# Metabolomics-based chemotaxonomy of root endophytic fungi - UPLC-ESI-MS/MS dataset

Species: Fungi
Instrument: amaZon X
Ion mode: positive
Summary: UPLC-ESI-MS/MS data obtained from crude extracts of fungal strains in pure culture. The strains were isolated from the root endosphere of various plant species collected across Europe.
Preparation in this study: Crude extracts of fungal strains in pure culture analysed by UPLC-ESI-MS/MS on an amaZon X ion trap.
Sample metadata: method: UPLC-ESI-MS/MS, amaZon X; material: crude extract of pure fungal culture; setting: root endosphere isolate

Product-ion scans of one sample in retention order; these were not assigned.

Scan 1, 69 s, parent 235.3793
(217.018, 766), (207.044, 401), (203.030, 424), (202.079, 347), (192.989, 345)
(191.063, 687), (189.067, 1000), (176.053, 490), (174.972, 541), (159.150, 599)

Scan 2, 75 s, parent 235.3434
(207.085, 606), (203.001, 458), (193.038, 628), (191.090, 1000), (189.102, 869)
(177.140, 336), (176.072, 348), (161.168, 424), (159.077, 782), (131.057, 584)

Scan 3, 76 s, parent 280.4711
(263.049, 25), (252.079, 35), (249.047, 35), (182.026, 125), (181.038, 36)
(180.033, 1000), (154.051, 36), (153.075, 109), (149.998, 27), (148.019, 48)

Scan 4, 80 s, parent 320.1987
(303.133, 57), (291.073, 104), (290.059, 1000), (287.089, 69), (272.079, 189)
(251.028, 97), (190.026, 142), (181.028, 246), (165.045, 233), (161.949, 98)

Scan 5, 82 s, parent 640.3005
(612.202, 74), (608.397, 52), (603.042, 88), (595.175, 62), (528.154, 62)
(527.219, 221), (427.243, 208), (343.020, 76), (214.058, 220), (196.075, 1000)

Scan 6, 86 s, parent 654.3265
(626.263, 259), (590.044, 276), (541.266, 493), (527.259, 344), (442.335, 147)
(441.189, 276), (214.061, 372), (211.107, 132), (210.102, 1000), (196.106, 924)

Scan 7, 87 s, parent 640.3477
(640.339, 348), (612.241, 170), (603.931, 87), (603.081, 85), (593.131, 85)
(528.195, 83), (527.206, 454), (427.231, 203), (214.113, 537), (196.114, 1000)

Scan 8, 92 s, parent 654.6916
(636.371, 253), (626.287, 452), (616.856, 277), (541.224, 580), (441.281, 319)
(314.103, 369), (228.068, 474), (214.073, 781), (210.075, 1000), (196.116, 890)

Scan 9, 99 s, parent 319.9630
(299.964, 82), (291.098, 88), (290.036, 1000), (287.105, 113), (272.090, 61)
(251.026, 137), (189.957, 122), (181.029, 336), (165.096, 85), (161.989, 193)

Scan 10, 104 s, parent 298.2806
(281.053, 63), (280.305, 23), (280.016, 1000), (279.318, 122), (182.021, 32)
(181.032, 53), (180.044, 526), (153.049, 54)

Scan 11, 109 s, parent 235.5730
(217.053, 517), (207.021, 268), (202.978, 244), (191.054, 621), (189.056, 1000)
(176.045, 262), (175.080, 512), (163.105, 221), (159.047, 489), (135.101, 323)

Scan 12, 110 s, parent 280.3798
(262.121, 32), (261.146, 23), (182.101, 140), (181.029, 55), (180.006, 1000)
(153.028, 102), (148.000, 45), (119.939, 26)

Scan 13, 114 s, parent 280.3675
(263.112, 30), (252.103, 51), (249.055, 32), (248.106, 28), (181.997, 126)
(180.974, 40), (180.031, 1000), (153.012, 106), (150.006, 25), (148.025, 60)

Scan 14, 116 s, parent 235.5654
(217.026, 412), (207.027, 309), (193.133, 219), (191.110, 397), (189.064, 1000)
(185.141, 307), (176.098, 180), (173.111, 231), (165.066, 219), (159.104, 451)

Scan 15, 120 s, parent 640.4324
(620.854, 139), (612.288, 248), (595.070, 155), (528.209, 135), (527.214, 457)
(470.019, 129), (427.227, 317), (343.039, 120), (214.093, 682), (196.079, 1000)

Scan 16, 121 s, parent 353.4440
(335.064, 134), (334.053, 188), (321.004, 318), (286.941, 131), (286.010, 94)
(284.973, 791), (216.908, 170), (215.853, 101), (214.943, 1000), (165.026, 588)

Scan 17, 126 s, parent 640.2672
(612.345, 75), (612.166, 83), (566.249, 75), (527.227, 498), (427.443, 114)
(427.160, 147), (214.099, 322), (197.061, 74), (196.091, 1000), (186.103, 77)

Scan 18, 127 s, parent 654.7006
(626.345, 336), (542.239, 266), (541.418, 204), (541.200, 250), (444.971, 205)
(228.089, 222), (214.060, 402), (211.128, 197), (210.114, 770), (196.069, 1000)

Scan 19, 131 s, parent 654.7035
(626.185, 413), (607.940, 231), (590.976, 276), (541.224, 462), (527.315, 250)
(441.242, 230), (228.136, 535), (214.113, 316), (210.144, 1000), (196.099, 966)

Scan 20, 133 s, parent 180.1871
(160.947, 122), (160.874, 471), (159.993, 1000), (158.834, 148), (153.110, 415)
(150.084, 312), (149.052, 231), (147.958, 68), (139.053, 241), (120.051, 106)

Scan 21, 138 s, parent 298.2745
(281.044, 66), (280.798, 34), (280.063, 1000), (279.055, 31), (252.121, 20)
(182.044, 45), (181.079, 60), (180.031, 552), (153.030, 32), (148.009, 22)

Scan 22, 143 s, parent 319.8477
(301.977, 95), (300.030, 93), (291.039, 88), (290.051, 1000), (272.099, 79)
(250.982, 75), (189.937, 109), (181.037, 567), (165.009, 147), (162.033, 215)

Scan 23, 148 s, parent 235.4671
(217.064, 736), (215.916, 216), (207.036, 343), (203.154, 292), (191.068, 634)
(189.942, 226), (189.121, 1000), (175.054, 347), (173.072, 215), (159.088, 583)

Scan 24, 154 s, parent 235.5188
(217.047, 476), (207.033, 476), (203.052, 515), (191.110, 911), (189.060, 1000)
(185.052, 344), (176.043, 354), (175.119, 438), (173.120, 356), (159.040, 627)

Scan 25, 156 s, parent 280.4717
(263.145, 29), (252.140, 49), (245.201, 34), (182.018, 155), (181.050, 54)
(180.007, 1000), (157.038, 26), (153.002, 135), (148.000, 32), (120.045, 35)

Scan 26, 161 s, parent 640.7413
(612.260, 115), (608.397, 64), (545.272, 63), (528.228, 63), (527.252, 302)
(427.211, 191), (398.895, 58), (371.109, 59), (214.085, 446), (196.112, 1000)

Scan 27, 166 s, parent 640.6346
(612.183, 116), (602.981, 139), (527.239, 354), (500.183, 90), (499.267, 135)
(469.054, 128), (427.239, 267), (343.054, 131), (214.093, 221), (196.092, 1000)

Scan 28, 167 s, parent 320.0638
(303.028, 71), (290.978, 138), (290.127, 1000), (272.926, 65), (271.970, 95)
(251.022, 127), (191.038, 62), (181.045, 459), (165.040, 538), (161.972, 247)

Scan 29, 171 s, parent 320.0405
(291.129, 76), (290.098, 1000), (289.803, 99), (287.081, 78), (272.172, 74)
(251.089, 116), (189.989, 172), (181.004, 377), (164.997, 128), (162.003, 221)

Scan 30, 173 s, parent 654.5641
(590.627, 172), (542.338, 174), (541.375, 291), (527.293, 280), (441.372, 137)
(228.071, 297), (214.073, 366), (210.106, 977), (200.140, 134), (196.127, 1000)

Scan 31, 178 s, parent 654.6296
(641.229, 207), (617.894, 242), (616.966, 309), (541.209, 347), (527.205, 212)
(441.320, 276), (228.105, 374), (214.052, 408), (210.111, 1000), (196.074, 771)

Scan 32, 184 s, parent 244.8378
(225.067, 160), (217.127, 1000), (215.122, 290), (210.050, 857), (209.120, 267)
(200.908, 225), (186.204, 699), (149.044, 146), (136.026, 179), (120.129, 947)

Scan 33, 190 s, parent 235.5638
(219.999, 190), (217.142, 317), (193.076, 272), (191.078, 730), (189.054, 1000)
(175.077, 382), (161.096, 228), (159.052, 261), (157.088, 259), (147.027, 224)

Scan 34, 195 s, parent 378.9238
(360.977, 562), (356.774, 626), (337.897, 609), (269.212, 512), (253.119, 928)
(252.138, 515), (251.140, 894), (171.105, 1000), (159.070, 523), (157.051, 589)

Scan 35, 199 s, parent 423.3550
(407.083, 244), (406.107, 463), (405.093, 413), (379.120, 1000), (377.901, 240)
(360.158, 259), (353.163, 389), (301.303, 261), (298.272, 242), (294.709, 255)

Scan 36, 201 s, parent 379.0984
(360.910, 297), (332.120, 306), (283.175, 262), (253.190, 606), (252.226, 321)
(251.107, 439), (218.015, 239), (171.100, 1000), (159.115, 595), (136.048, 272)

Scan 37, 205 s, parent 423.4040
(407.206, 390), (404.988, 361), (379.104, 1000), (365.120, 285), (363.871, 274)
(362.193, 280), (327.336, 307), (239.149, 473), (219.135, 298), (213.210, 266)

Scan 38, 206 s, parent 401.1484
(357.157, 397), (313.110, 662), (295.120, 528), (251.086, 459), (207.075, 446)
(195.104, 406), (189.056, 369), (177.091, 396), (145.082, 690), (133.081, 1000)

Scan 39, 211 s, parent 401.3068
(357.173, 647), (313.119, 443), (295.114, 406), (251.063, 325), (207.075, 354)
(195.083, 313), (189.074, 534), (177.073, 532), (145.050, 665), (133.078, 1000)

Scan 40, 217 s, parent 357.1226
(339.236, 332), (337.114, 198), (313.162, 184), (286.962, 370), (251.078, 406)
(216.950, 405), (195.061, 186), (177.043, 150), (144.997, 434), (133.067, 1000)

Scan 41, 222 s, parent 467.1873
(450.155, 314), (449.144, 816), (448.214, 659), (430.054, 465), (425.049, 392)
(423.120, 1000), (405.182, 328), (348.042, 348), (334.077, 458), (288.981, 315)

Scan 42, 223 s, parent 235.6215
(217.038, 283), (207.023, 213), (192.988, 261), (189.055, 1000), (185.057, 332)
(179.041, 223), (176.058, 266), (175.078, 477), (159.112, 617), (157.104, 531)

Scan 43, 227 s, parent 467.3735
(450.158, 270), (448.927, 296), (448.114, 853), (424.155, 284), (423.172, 1000)
(405.183, 307), (391.053, 305), (379.118, 256), (353.965, 284), (291.017, 242)

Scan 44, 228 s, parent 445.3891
(401.174, 1000), (357.164, 887), (339.138, 400), (295.120, 502), (251.070, 570)
(239.040, 376), (189.062, 683), (177.057, 812), (145.065, 793), (133.070, 998)

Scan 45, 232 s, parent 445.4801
(401.157, 943), (357.165, 906), (339.133, 489), (295.085, 519), (251.105, 612)
(239.084, 445), (188.994, 448), (177.069, 936), (145.091, 604), (133.059, 1000)

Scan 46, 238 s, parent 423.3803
(418.405, 325), (407.238, 428), (391.159, 660), (379.181, 535), (378.982, 645)
(350.345, 323), (326.023, 337), (325.124, 1000), (289.990, 339), (265.076, 290)

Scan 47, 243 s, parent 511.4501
(493.229, 172), (492.191, 422), (468.155, 163), (467.171, 1000), (452.804, 141)
(450.219, 240), (379.121, 200), (361.109, 187), (335.086, 154), (259.071, 302)

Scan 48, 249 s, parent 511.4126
(493.195, 225), (483.084, 156), (468.268, 387), (467.242, 1000), (449.066, 147)
(423.231, 410), (390.334, 143), (361.022, 144), (342.053, 122), (216.897, 145)

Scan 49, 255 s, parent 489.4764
(457.132, 652), (445.194, 740), (401.173, 1000), (283.157, 592), (239.040, 583)
(221.079, 496), (215.095, 815), (188.956, 529), (177.087, 982), (145.047, 591)

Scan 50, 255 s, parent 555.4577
(537.181, 93), (536.251, 383), (535.218, 1000), (534.255, 857), (533.251, 258)
(512.193, 138), (511.221, 583), (493.189, 95), (467.343, 81), (449.205, 135)

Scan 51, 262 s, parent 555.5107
(519.741, 162), (512.202, 162), (511.204, 1000), (510.984, 130), (500.929, 212)
(424.209, 346), (405.102, 272), (391.147, 140), (242.991, 241), (214.976, 169)

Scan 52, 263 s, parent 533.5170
(489.217, 1000), (445.196, 908), (427.186, 392), (295.115, 479), (283.193, 547)
(239.070, 439), (221.157, 444), (215.037, 469), (195.086, 415), (177.067, 669)

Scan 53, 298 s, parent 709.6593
(693.155, 590), (690.991, 769), (674.154, 970), (665.397, 707), (646.887, 597)
(637.017, 1000), (603.303, 595), (577.268, 551), (427.243, 653), (371.231, 577)

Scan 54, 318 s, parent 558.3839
(540.954, 82), (540.057, 97), (515.083, 265), (514.065, 337), (497.059, 97)
(496.078, 140), (482.012, 103), (472.077, 108), (471.034, 525), (470.040, 1000)

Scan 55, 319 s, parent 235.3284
(219.970, 626), (207.018, 996), (191.961, 263), (191.107, 1000), (189.082, 899)
(174.999, 324), (165.032, 307), (159.025, 682), (147.115, 301), (131.080, 379)

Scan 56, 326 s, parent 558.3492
(556.252, 795), (553.160, 204), (541.160, 422), (540.129, 430), (539.086, 484)
(515.098, 244), (514.045, 454), (470.030, 1000), (320.109, 635), (260.993, 216)

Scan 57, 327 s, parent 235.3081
(219.983, 225), (217.079, 354), (215.096, 265), (207.032, 654), (193.019, 327)
(191.103, 1000), (189.050, 727), (165.037, 233), (163.043, 191), (159.074, 598)

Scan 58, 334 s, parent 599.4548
(582.084, 430), (581.857, 402), (581.043, 781), (580.193, 384), (556.261, 554)
(555.219, 1000), (554.100, 440), (538.185, 757), (475.711, 370), (429.174, 502)

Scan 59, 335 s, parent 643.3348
(641.321, 321), (624.249, 499), (623.353, 265), (623.090, 227), (607.864, 193)
(600.303, 209), (599.227, 1000), (555.257, 270), (525.840, 187), (467.103, 208)

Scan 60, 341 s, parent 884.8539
(867.454, 229), (866.479, 360), (739.398, 397), (738.417, 1000), (720.389, 337)
(704.379, 425), (430.298, 325), (412.297, 653), (397.292, 384), (396.321, 932)

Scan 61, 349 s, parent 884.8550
(867.480, 606), (866.474, 1000), (739.416, 333), (738.413, 707), (720.385, 239)
(704.383, 256), (430.359, 262), (412.322, 596), (397.299, 212), (396.329, 662)

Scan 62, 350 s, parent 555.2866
(538.131, 276), (537.158, 190), (536.185, 292), (521.200, 228), (517.219, 153)
(511.201, 357), (491.959, 221), (354.128, 190), (290.044, 307), (289.030, 1000)

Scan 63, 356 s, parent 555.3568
(539.096, 577), (538.070, 645), (537.005, 970), (536.077, 500), (512.044, 508)
(511.169, 1000), (491.192, 519), (457.136, 613), (439.015, 552), (423.157, 496)

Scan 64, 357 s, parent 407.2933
(390.170, 116), (389.164, 79), (388.149, 400), (372.082, 43), (251.091, 114)
(250.101, 1000), (233.088, 137), (232.114, 441), (202.044, 81), (176.015, 71)

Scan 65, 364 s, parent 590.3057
(573.006, 353), (572.010, 1000), (556.005, 82), (555.085, 256), (554.005, 375)
(529.047, 251), (528.022, 508), (512.005, 83), (511.016, 298), (510.054, 626)

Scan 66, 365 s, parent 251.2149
(233.979, 38), (233.015, 1000), (221.012, 810), (207.037, 256), (193.059, 32)
(190.976, 26)

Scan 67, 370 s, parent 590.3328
(574.083, 77), (573.013, 349), (572.030, 1000), (555.975, 83), (555.032, 259)
(553.992, 476), (529.046, 245), (528.026, 451), (511.078, 208), (510.065, 416)

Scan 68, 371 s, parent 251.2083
(234.021, 23), (233.052, 1000), (221.033, 863), (207.064, 200), (191.020, 23)

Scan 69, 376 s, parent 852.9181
(850.453, 36), (708.394, 142), (707.385, 422), (706.433, 1000), (561.304, 24)
(560.350, 30), (399.308, 49), (398.307, 184)

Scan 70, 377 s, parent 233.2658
(217.968, 163), (215.143, 47), (205.012, 1000), (191.053, 128), (187.116, 105)
(177.016, 599), (175.990, 61), (173.005, 53), (160.083, 69), (145.105, 44)

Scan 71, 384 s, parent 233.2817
(217.976, 855), (205.078, 1000), (200.046, 337), (190.999, 352), (190.000, 221)
(189.178, 88), (177.043, 632), (176.022, 114), (128.962, 125), (107.081, 156)

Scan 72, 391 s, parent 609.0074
(591.115, 143), (590.170, 131), (589.092, 97), (575.038, 84), (573.114, 483)
(572.101, 1000), (571.158, 408), (545.102, 80), (317.083, 91), (316.123, 161)

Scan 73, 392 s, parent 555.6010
(539.101, 523), (538.099, 552), (537.148, 955), (536.178, 234), (513.023, 173)
(445.088, 211), (444.078, 1000), (443.158, 299), (442.150, 709), (429.075, 241)

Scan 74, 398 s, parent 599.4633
(581.227, 424), (580.986, 479), (555.170, 466), (516.361, 247), (513.205, 236)
(474.974, 593), (474.028, 669), (473.001, 1000), (255.081, 214), (235.116, 264)

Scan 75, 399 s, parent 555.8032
(539.059, 795), (538.161, 660), (537.146, 635), (511.166, 544), (495.990, 405)
(495.077, 364), (487.130, 399), (444.094, 1000), (442.072, 336), (428.951, 572)

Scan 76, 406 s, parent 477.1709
(460.238, 375), (459.241, 1000), (457.267, 90), (442.114, 79), (441.253, 315)
(423.253, 106), (299.099, 99), (285.086, 72), (283.158, 63), (207.061, 57)

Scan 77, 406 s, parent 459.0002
(441.263, 752), (440.234, 292), (439.191, 1000), (423.259, 380), (421.242, 240)
(405.201, 199), (403.264, 216), (325.120, 189), (285.145, 191), (283.113, 263)

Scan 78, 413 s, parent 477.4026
(460.269, 274), (459.278, 1000), (442.274, 145), (441.250, 486), (302.162, 48)
(301.162, 241), (285.143, 49), (283.141, 74), (207.102, 95), (189.055, 52)

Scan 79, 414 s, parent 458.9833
(442.227, 270), (441.250, 1000), (440.224, 93), (439.253, 222), (424.214, 76)
(423.227, 256), (421.226, 92), (405.160, 78), (283.185, 80), (207.105, 80)

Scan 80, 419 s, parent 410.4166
(393.157, 26), (391.186, 39), (289.032, 225), (284.118, 180), (283.139, 1000)
(191.062, 69), (190.020, 481), (163.080, 36), (162.076, 283), (134.100, 101)

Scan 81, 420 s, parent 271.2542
(251.994, 56), (251.008, 1000), (249.014, 39), (248.033, 169), (233.141, 203)
(228.043, 67), (211.084, 30), (198.116, 33), (152.960, 32), (142.897, 36)

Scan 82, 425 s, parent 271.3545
(251.060, 1000), (240.022, 103), (233.944, 162), (214.958, 50), (205.145, 52)
(183.147, 123), (122.959, 99)

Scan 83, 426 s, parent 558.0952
(556.274, 404), (541.071, 234), (515.058, 720), (514.013, 273), (496.069, 409)
(471.146, 236), (470.105, 732), (307.103, 365), (305.086, 1000), (303.077, 297)

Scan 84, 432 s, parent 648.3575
(489.020, 64), (392.930, 392), (391.921, 1000), (364.923, 169), (362.889, 53)
(361.911, 100), (335.908, 52), (334.983, 252), (333.961, 86), (311.905, 63)

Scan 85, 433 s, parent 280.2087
(252.148, 40), (231.107, 27), (182.060, 165), (181.056, 61), (180.005, 1000)
(153.987, 24), (152.996, 109), (150.013, 23), (148.006, 61), (120.077, 30)

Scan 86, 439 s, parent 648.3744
(521.063, 57), (489.008, 52), (392.918, 335), (391.921, 1000), (364.966, 148)
(362.938, 113), (361.949, 127), (334.960, 208), (333.979, 95), (331.919, 54)

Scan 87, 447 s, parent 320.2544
(291.070, 101), (290.046, 1000), (289.052, 27), (272.099, 45), (190.027, 143)
(161.977, 178)

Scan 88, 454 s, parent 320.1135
(301.107, 35), (300.308, 63), (291.109, 116), (290.083, 1000), (282.247, 37)
(272.163, 72), (190.034, 110), (161.989, 244), (150.012, 42)

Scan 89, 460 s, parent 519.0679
(505.044, 792), (504.056, 199), (501.112, 211), (499.198, 224), (488.038, 189)
(472.958, 220), (443.106, 250), (429.076, 269), (347.132, 239), (271.074, 1000)

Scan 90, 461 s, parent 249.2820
(231.028, 340), (207.035, 308), (205.076, 836), (191.109, 265), (190.072, 1000)
(179.085, 376), (174.079, 338), (173.089, 667), (163.033, 263), (115.059, 257)

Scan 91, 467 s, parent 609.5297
(577.115, 334), (576.125, 230), (575.234, 419), (478.202, 300), (477.231, 1000)
(393.102, 371), (377.149, 368), (305.063, 232), (277.084, 306), (259.047, 320)

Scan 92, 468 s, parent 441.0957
(423.236, 1000), (421.233, 734), (405.248, 295), (403.182, 231), (366.175, 220)
(285.121, 417), (283.133, 259), (269.135, 703), (267.127, 240), (211.108, 598)

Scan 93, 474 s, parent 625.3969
(593.336, 132), (591.198, 349), (494.162, 213), (493.201, 1000), (459.165, 67)
(394.196, 69), (393.106, 354), (359.091, 75), (293.093, 225), (259.050, 68)

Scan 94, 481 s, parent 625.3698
(594.172, 214), (593.184, 490), (592.161, 267), (591.192, 838), (589.137, 221)
(579.046, 414), (494.003, 174), (493.178, 1000), (393.158, 546), (293.092, 597)

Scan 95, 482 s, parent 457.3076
(440.177, 132), (439.223, 1000), (438.175, 271), (437.243, 559), (421.236, 554)
(419.238, 261), (403.310, 150), (393.258, 311), (299.077, 150), (285.140, 270)

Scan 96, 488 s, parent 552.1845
(535.212, 114), (534.218, 653), (533.264, 252), (519.286, 152), (518.268, 510)
(516.276, 289), (488.087, 66), (434.166, 102), (185.065, 47), (184.005, 1000)

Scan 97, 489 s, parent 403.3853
(386.130, 130), (385.040, 89), (384.167, 50), (360.147, 202), (359.176, 1000)
(292.042, 97), (291.024, 531), (273.987, 71), (273.042, 413), (247.045, 76)

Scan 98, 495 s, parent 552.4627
(535.314, 160), (534.267, 697), (519.254, 253), (518.306, 666), (517.264, 78)
(516.241, 275), (500.262, 41), (435.162, 40), (434.275, 80), (184.036, 1000)

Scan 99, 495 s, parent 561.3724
(519.098, 488), (516.002, 324), (515.004, 831), (503.054, 578), (501.020, 279)
(488.040, 263), (487.020, 1000), (486.022, 554), (475.065, 795), (445.051, 414)

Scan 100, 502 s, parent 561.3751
(543.999, 311), (543.060, 1000), (515.035, 417), (503.020, 492), (501.076, 517)
(488.031, 302), (487.046, 804), (486.028, 569), (475.068, 413), (445.056, 312)
